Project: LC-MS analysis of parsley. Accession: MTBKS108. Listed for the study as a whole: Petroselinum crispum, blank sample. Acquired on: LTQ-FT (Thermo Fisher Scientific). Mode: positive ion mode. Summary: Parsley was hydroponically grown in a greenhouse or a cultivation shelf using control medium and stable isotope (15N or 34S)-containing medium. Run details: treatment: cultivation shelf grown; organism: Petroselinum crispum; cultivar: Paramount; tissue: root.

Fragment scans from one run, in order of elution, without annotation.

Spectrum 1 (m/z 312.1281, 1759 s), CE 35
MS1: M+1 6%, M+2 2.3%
276.9821=100
259.0580=6
249.0646=10
230.9357=28

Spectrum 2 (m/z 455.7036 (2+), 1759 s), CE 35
438.1555=100
437.1704=12
421.3075=26
420.4992=15
419.7257=11
412.3073=7
411.3239=9
409.1617=5
335.3152=6
317.2688=6
206.9720=5

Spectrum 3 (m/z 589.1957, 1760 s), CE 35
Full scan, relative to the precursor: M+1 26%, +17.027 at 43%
571.5062=100
570.2054=25
566.9365=25
559.1151=45
545.5704=19
529.1089=37
501.3412=21
469.4839=34
468.1674=27
467.5001=52
441.2139=28
380.2046=20
373.9882=21
245.0552=26

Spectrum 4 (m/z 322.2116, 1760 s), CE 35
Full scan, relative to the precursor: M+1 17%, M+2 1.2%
305.2486=100
265.2711=10
248.1611=42
234.1049=36
177.0650=18
155.0706=15

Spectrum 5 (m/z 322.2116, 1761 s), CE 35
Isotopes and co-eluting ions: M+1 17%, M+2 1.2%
306.2708=30
305.2935=100
265.2250=10
249.2549=10
248.2014=42
235.1591=9
234.1480=37
177.0583=20
155.1027=15
146.1453=7

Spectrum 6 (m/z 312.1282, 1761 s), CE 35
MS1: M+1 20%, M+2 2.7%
276.9448=100
276.3058=11
259.0349=7
248.9957=11
230.9287=27

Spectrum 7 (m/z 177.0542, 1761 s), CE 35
144.9553=100

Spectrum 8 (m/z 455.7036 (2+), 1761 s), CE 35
439.2636=9
438.2503=100
437.2857=27
421.2469=45
420.2430=26
412.4071=4
411.2809=7
409.3128=11
403.2313=4
335.2658=4
317.0719=5
207.0376=5

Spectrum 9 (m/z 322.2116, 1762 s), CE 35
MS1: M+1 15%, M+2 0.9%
305.2399=100
265.2382=11
251.1160=5
248.1436=43
234.1535=35
177.0541=21
155.1446=13
146.1775=7

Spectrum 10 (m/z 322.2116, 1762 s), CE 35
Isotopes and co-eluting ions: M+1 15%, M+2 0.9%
306.2440=44
305.2549=100
266.2607=4
265.2206=11
251.1127=4
249.1693=15
248.2066=44
235.2433=12
234.1300=38
178.0654=5
177.0217=21
155.0627=16
146.1236=7

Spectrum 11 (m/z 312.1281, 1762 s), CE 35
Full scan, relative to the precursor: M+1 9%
276.8716=100
259.0781=5
249.1050=7
231.0494=24

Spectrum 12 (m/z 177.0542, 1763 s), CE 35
144.9304=100

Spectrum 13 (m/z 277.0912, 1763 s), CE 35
268.1459=19
259.0590=30
246.1732=27
241.1670=5
236.0658=7
235.1724=100
231.1035=37
204.9843=7
200.8965=6
195.9731=18
191.1612=5
187.0882=7
177.1402=23
126.9476=12

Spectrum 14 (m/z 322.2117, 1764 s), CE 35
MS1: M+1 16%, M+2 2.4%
305.2513=100
265.1673=11
248.1345=44
234.1061=36
177.0705=21
155.1530=15
146.1610=6

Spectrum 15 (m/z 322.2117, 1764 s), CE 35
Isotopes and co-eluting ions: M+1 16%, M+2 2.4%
306.2734=44
305.2939=100
265.2280=10
251.1494=4
249.2552=17
248.2234=42
235.1501=11
234.1563=37
178.1239=5
177.0575=20
155.0902=17
146.1679=8

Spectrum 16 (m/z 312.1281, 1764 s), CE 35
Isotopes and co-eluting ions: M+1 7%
276.9356=100
259.0547=5
249.1607=9
231.0341=27

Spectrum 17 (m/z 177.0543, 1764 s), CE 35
144.9515=100

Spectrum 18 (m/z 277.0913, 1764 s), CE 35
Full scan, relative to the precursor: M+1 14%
267.9611=17
259.0360=37
253.9948=8
246.1591=17
235.9957=6
235.2299=100
233.0960=6
230.9366=41
210.8458=5
204.8800=15
196.8529=4
196.0865=32
177.1182=17
126.9647=8

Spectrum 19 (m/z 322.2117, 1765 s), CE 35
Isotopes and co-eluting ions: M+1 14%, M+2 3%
305.3505=100
265.2897=10
251.1896=5
248.1568=45
234.0966=39
177.0341=18
155.1376=15

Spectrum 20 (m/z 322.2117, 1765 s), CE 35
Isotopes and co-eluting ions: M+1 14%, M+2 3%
306.2589=33
305.2897=100
265.1768=10
251.1635=4
249.1776=11
248.2046=40
235.1854=9
234.1507=36
177.0204=20
155.0877=15
146.1171=7

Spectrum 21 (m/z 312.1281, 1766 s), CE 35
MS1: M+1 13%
276.8619=100
259.1597=6
249.0620=9
230.9856=25

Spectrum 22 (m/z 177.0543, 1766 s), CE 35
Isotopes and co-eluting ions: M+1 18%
144.9663=100

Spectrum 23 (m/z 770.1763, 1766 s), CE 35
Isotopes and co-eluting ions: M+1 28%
752.4374=8
695.3372=17
641.3139=100
566.1801=48
554.3578=7
308.1845=7

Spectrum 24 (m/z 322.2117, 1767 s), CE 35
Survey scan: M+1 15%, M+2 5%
305.2206=100
304.2699=12
265.1313=9
248.1689=37
234.1366=36
176.9841=17
155.1271=14
146.1212=6

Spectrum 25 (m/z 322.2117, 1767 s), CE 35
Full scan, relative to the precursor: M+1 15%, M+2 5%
306.2186=33
305.2655=100
265.2014=10
251.1605=4
249.1407=10
248.1823=44
235.1743=9
234.1315=36
177.0378=20
155.1172=15
146.1153=7

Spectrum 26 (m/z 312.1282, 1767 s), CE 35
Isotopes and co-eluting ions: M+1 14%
276.9048=100
259.0665=5
249.1576=9
231.0735=22

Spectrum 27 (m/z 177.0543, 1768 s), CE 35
144.9616=100

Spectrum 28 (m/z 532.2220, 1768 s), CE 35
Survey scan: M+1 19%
514.2260=66
513.1869=13
502.2408=12
488.2744=58
486.0239=17
459.3705=55
450.3251=18
400.2058=14
352.9543=100
335.2563=52
317.0236=43
308.1145=15
299.0926=30
281.2658=18

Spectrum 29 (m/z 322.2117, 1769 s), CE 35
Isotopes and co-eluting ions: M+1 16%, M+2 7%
305.2357=100
304.2669=11
265.1712=10
251.0959=5
248.2145=40
234.1876=35
177.1019=19
155.0655=13
146.1795=6

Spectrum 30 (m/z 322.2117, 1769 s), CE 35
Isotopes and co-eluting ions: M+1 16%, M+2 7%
306.2703=36
305.2902=100
265.1452=10
251.1716=4
249.2755=12
248.1606=40
235.1901=10
234.1255=37
177.0653=19
155.1184=16
146.1503=6

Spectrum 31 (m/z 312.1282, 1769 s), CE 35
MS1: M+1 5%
277.0357=100
259.0800=6
248.9283=17
231.1561=25

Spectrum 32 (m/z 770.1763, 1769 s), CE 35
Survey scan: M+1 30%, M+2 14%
752.3499=14
695.3539=18
641.2545=100
566.2119=37
554.3466=4
308.1047=4

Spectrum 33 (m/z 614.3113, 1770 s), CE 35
605.4211=17
597.0140=43
596.3080=100
595.1728=13
559.7167=21
540.5298=13
499.6031=17
498.2808=38
486.1083=13
482.3065=20
480.3980=21
444.6613=16
350.3126=18
316.2702=15

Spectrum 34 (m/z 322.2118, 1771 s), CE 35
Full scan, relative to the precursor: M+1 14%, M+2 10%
305.2336=100
265.2669=9
251.1584=5
248.1682=48
234.0951=37
177.0658=21
155.0732=15
146.1748=7

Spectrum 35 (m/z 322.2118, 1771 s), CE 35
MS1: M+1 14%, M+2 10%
306.2375=32
305.2887=100
265.1960=10
251.1388=5
249.2344=10
248.1710=42
235.1628=9
234.1286=37
177.0587=20
155.0872=16
146.1424=6

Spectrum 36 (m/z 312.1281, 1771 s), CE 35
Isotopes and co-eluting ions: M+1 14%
276.9078=100
259.0613=6
249.0558=14
230.9388=23

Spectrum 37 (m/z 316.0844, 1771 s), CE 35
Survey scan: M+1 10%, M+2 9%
298.2027=34
275.0382=8
274.1367=5
270.0303=8
227.1634=5
201.0995=4
195.1182=29
121.9390=100
116.0513=4
104.9116=5

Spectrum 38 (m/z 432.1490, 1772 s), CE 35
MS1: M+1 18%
414.2389=24
413.4167=30
396.1414=7
323.2836=13
300.1473=100
295.0945=25
284.1852=22
282.1254=15
277.1501=8
270.1959=20
246.1410=11
180.0620=12
162.1022=7
138.0643=36

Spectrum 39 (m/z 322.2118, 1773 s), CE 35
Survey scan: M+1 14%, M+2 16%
305.2491=100
304.3721=17
265.2031=10
251.2055=6
248.1297=44
234.0748=38
177.0218=18
155.0601=14
146.1909=6

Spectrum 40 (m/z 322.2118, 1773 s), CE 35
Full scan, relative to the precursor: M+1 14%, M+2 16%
306.2379=38
305.2443=100
265.2066=11
251.1391=6
249.2230=11
248.1489=44
235.1551=10
234.1039=38
177.0003=20
155.0774=15
146.1060=7

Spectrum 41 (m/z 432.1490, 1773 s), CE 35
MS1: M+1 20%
414.2030=28
413.2614=47
300.1382=100
295.0417=24
285.1408=7
284.1758=18
282.1521=22
270.1402=25
266.1651=8
264.0748=13
246.1843=13
180.0494=11
145.0152=6
137.9748=39

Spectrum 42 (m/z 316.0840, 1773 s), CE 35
307.0037=11
299.0624=4
298.1210=21
297.3186=11
288.1776=4
274.8697=10
270.1947=6
227.0221=5
200.0571=5
195.0937=59
121.9919=100

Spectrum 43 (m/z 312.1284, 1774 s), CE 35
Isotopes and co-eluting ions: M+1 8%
294.0721=5
276.8942=100
276.2487=10
259.1230=6
248.9419=29
231.0124=23
180.1620=8

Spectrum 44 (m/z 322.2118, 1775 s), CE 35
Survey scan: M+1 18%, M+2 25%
305.2648=100
304.2589=12
265.2618=10
251.1796=7
248.1806=37
234.1013=34
177.0059=18
155.0695=12
146.1480=4

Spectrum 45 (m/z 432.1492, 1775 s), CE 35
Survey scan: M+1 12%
414.2180=34
413.2394=55
323.3087=21
300.0920=100
295.1538=20
284.1740=17
282.1227=13
277.0739=6
270.1801=24
264.1616=10
246.1169=13
241.0993=5
179.9136=8
138.0291=38

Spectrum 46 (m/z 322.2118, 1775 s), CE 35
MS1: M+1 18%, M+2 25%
306.2340=42
305.2379=100
265.1563=9
251.0877=6
249.2028=15
248.1419=39
235.1565=12
234.1091=37
177.0228=19
155.0469=17
146.1295=7

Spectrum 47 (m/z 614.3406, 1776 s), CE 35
597.3801=26
596.3190=100
595.4286=31
593.3556=27
553.1835=27
517.6723=35
499.3287=27
498.4142=29
484.5899=23
482.2393=16
467.3240=33
445.8033=16
411.4159=16
357.1369=20

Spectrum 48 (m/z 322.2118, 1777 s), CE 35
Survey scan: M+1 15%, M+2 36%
305.2417=100
304.2718=12
265.2081=9
251.1754=6
248.1314=38
234.1952=37
177.0887=19
155.0352=12
146.1594=5

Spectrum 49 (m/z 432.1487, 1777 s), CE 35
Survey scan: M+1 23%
414.2444=38
413.3007=92
323.1981=30
300.1279=100
295.0885=19
284.1430=16
282.1117=15
270.1899=23
264.1302=13
258.9662=10
252.0468=8
246.1342=13
180.1211=10
138.0348=34

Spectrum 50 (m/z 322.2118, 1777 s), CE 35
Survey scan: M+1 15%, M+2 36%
306.2179=59
305.2636=100
266.2612=5
265.1701=11
251.1529=7
249.2219=16
248.1685=38
235.2250=16
234.1125=37
178.0726=5
177.0239=18
155.0491=17
146.1707=7
129.1161=4

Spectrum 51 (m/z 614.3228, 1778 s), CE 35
596.3861=100
595.6210=65
592.4748=43
569.6733=24
534.4749=27
498.4875=72
495.6758=28
485.2557=32
480.4570=25
467.2978=57
452.9853=27
421.1420=29
233.1494=28
198.1973=25

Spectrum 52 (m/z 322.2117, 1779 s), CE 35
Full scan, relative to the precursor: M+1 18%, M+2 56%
305.2764=100
265.2536=10
251.1851=8
248.2276=36
234.1357=40
177.0250=16
155.1374=13
146.1744=6

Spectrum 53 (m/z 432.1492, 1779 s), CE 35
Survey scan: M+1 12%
414.2567=48
413.3173=89
395.3438=9
324.2115=9
323.2947=41
300.1077=100
295.0442=14
284.1837=16
282.0936=10
270.1145=29
264.1818=6
246.2730=6
180.0355=8
138.1040=23

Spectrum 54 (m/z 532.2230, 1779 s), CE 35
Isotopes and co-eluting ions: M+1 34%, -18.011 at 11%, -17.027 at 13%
523.2906=9
514.4598=54
497.2265=12
496.2313=17
487.8911=12
485.9583=21
385.2908=20
370.2344=16
352.7891=100
348.1533=9
334.8763=69
317.1102=24
298.9954=42
281.1077=13

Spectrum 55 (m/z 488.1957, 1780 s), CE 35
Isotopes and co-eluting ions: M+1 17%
470.9533=25
470.2052=21
469.3164=9
452.6912=37
434.7970=7
367.2339=5
359.1664=7
356.0670=6
355.1821=6
308.9280=37
308.1612=23
291.0228=75
272.9911=100
255.0005=7

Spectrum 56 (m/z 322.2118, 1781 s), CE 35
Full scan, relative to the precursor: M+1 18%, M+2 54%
305.2812=100
265.2325=9
251.1889=9
248.2388=36
234.1661=36
177.0311=16
155.1073=12

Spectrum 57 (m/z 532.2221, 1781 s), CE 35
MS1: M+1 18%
514.3810=44
511.1683=11
496.4106=10
495.2143=7
486.1378=20
468.3582=7
449.0381=9
399.8116=7
385.2656=8
352.9062=100
334.8372=70
317.1243=30
298.9781=43
281.1068=21

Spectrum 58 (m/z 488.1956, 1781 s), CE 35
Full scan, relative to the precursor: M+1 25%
453.0020=34
435.0790=14
424.7180=9
420.7722=5
381.2607=5
374.2806=5
367.0912=6
359.2067=6
356.0082=7
341.0864=7
309.2047=19
290.9712=82
272.8686=100
254.9430=9

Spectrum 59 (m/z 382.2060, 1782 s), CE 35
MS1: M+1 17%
373.1073=14
364.3511=46
363.4452=10
346.3965=31
328.9608=28
328.2752=22
317.3235=9
311.2440=22
277.2190=12
235.1328=13
220.1315=36
218.7579=10
184.9209=10
167.0770=100

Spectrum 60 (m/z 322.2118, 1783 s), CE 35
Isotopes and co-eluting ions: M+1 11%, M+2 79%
305.2858=100
265.2296=10
251.2481=12
248.1442=36
234.1081=38
177.0949=15
155.1320=12

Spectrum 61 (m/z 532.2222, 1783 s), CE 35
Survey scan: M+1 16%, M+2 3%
514.2478=74
496.1743=29
488.3145=9
486.0647=29
471.7020=15
456.2183=13
403.3469=13
400.4193=10
353.1483=82
352.4350=55
335.0254=100
316.9586=22
299.1728=75
281.1011=31

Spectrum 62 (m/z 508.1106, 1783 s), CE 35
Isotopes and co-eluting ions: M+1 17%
490.1885=50
472.2573=25
454.1960=9
379.2510=4
378.0667=5
259.9995=100
170.9737=79

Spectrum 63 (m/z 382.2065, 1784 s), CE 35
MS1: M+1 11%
373.3628=12
372.2403=13
365.1146=11
364.3140=81
363.4096=27
362.3356=7
347.0908=12
346.2935=33
311.1600=29
293.2207=8
220.2032=19
219.0411=14
184.9721=7
167.0930=100

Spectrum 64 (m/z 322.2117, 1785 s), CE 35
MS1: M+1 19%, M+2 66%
305.2575=100
304.2664=13
265.2429=8
251.1123=12
248.2411=35
234.1246=36
176.9847=15
155.1471=10
146.1502=4

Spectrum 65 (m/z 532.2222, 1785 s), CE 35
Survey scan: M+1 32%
514.3962=35
513.4256=9
496.2520=16
486.3224=22
485.6883=14
400.0282=9
354.0867=18
352.8816=100
335.0047=45
334.3943=16
316.9872=19
298.9667=31
281.0292=14
173.0836=11

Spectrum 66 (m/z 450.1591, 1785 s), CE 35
440.7223=24
438.7470=22
433.1393=31
432.2694=100
431.2204=44
403.7105=24
350.7125=20
319.1611=49
318.0669=34
301.1582=56
294.9596=56
246.2990=41
240.7391=20
139.0250=24

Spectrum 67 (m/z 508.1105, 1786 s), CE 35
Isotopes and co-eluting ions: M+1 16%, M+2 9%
490.3248=40
489.5660=6
472.1669=25
454.2315=10
350.0795=6
301.9269=4
260.1085=100
170.9447=81

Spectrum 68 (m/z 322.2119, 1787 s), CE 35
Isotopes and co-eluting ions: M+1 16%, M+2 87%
305.2472=100
304.3243=12
265.1622=7
251.1358=11
248.1595=32
234.1022=34
177.0763=15
155.1419=9
146.1401=5

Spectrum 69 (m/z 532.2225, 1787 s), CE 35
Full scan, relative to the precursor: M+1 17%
515.0015=7
514.0945=43
496.4248=13
495.4539=16
493.0134=8
486.0754=33
467.7170=10
456.1550=13
353.9480=22
353.0267=85
352.4026=26
334.9969=100
317.0317=13
299.0195=22

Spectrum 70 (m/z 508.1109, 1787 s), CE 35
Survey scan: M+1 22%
490.2283=34
472.2090=22
454.1042=9
302.1278=5
260.1063=100
170.9990=62

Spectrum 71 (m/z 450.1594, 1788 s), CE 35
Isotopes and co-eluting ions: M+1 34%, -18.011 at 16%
432.2481=100
431.2811=63
423.4164=21
406.1172=25
404.1688=36
403.0529=24
319.1635=28
318.3130=37
317.3874=44
300.9127=44
294.9647=35
259.0200=45
258.2122=29
149.9069=36

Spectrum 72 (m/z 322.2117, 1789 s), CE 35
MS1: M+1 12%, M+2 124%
305.2874=100
304.2385=14
265.1734=8
251.1077=11
248.2366=33
234.1853=34
177.1016=13
155.1050=11
146.1527=4

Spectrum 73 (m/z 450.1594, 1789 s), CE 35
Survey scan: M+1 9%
441.8553=17
432.2940=100
431.3318=41
414.5088=14
413.8296=32
405.2859=17
319.2313=67
317.8589=25
301.0344=54
300.3293=23
295.0304=29
258.9405=17
177.1782=19
139.0888=13

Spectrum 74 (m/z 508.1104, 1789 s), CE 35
490.2298=41
472.2563=32
454.2640=5
350.0281=5
302.1519=6
260.0798=100
171.0256=77

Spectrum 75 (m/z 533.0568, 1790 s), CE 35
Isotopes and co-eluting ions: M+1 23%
514.3981=6
486.9535=100
457.1158=22
451.0446=5
401.1164=8
355.1631=19
352.7452=6
349.0751=16
335.0488=5

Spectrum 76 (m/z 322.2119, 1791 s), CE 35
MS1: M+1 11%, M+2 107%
305.2295=100
304.2380=13
265.1588=8
251.0825=11
248.1358=31
234.1831=37
177.1105=10
155.1324=13
146.1698=4

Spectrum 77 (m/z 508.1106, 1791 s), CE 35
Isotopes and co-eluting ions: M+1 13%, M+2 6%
490.1000=47
472.2314=29
454.2411=7
302.1543=5
260.0398=100
171.0609=75

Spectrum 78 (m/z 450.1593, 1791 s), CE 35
441.4497=24
433.0211=22
432.2185=100
431.4454=45
414.1191=29
328.9816=19
321.2645=27
319.1853=34
318.0729=63
300.8563=60
294.8617=32
288.1250=14
270.8746=49
138.8896=15

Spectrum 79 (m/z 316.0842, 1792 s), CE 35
275.0902=12
274.2061=4
195.1186=46
122.0029=100

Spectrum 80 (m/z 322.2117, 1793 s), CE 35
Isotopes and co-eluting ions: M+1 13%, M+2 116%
305.3336=100
304.2608=13
265.2455=7
251.2115=13
248.1929=30
234.0819=37
177.0062=14
155.1417=11

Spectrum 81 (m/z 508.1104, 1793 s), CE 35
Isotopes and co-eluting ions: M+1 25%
490.1488=40
472.2531=17
454.2955=8
302.0529=5
260.0963=100
171.0322=61

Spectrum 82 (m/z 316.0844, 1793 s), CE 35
298.3107=8
275.0178=11
273.2871=4
270.1473=4
195.1064=31
121.9327=100

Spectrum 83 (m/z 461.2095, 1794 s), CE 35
443.4612=19
442.4296=4
242.1574=100

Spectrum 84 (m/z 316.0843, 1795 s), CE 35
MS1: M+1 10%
298.2786=6
287.7357=7
275.2142=7
195.1094=44
122.0113=100

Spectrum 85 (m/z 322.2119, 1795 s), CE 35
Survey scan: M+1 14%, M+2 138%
305.2559=100
304.2432=13
265.2202=7
251.1344=11
248.1525=27
234.2068=36
177.0863=11
155.0563=11

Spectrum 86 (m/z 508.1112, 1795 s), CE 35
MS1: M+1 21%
490.1989=43
472.2426=32
454.2321=5
395.0003=5
378.1538=7
343.2173=4
302.0446=8
260.1078=100
171.0542=64

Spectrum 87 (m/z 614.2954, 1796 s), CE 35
603.2830=49
596.5086=100
595.7473=61
578.5886=18
541.5524=24
518.5425=22
484.0290=15
466.9857=29
452.0081=20
423.7798=14
409.3085=15
395.2539=22
378.1520=15
276.2987=16

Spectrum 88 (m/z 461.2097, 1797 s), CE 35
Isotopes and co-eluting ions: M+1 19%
452.4313=7
443.3577=17
442.5379=7
242.0816=100

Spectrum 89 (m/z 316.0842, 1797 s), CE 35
298.1621=14
275.1851=13
195.0941=46
121.9255=100

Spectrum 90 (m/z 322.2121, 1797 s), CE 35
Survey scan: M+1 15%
305.2447=100
265.1834=9
251.1483=18
248.1761=36
234.1308=44
177.0027=14
155.1024=13
146.0614=5

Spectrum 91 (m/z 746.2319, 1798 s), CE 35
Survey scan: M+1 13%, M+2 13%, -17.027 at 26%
728.2173=16
727.0726=8
720.7171=11
711.0860=9
709.3794=10
693.0274=19
674.4053=23
626.9948=26
609.1722=9
599.5859=8
564.8209=9
543.2775=9
450.7758=10
261.0488=100
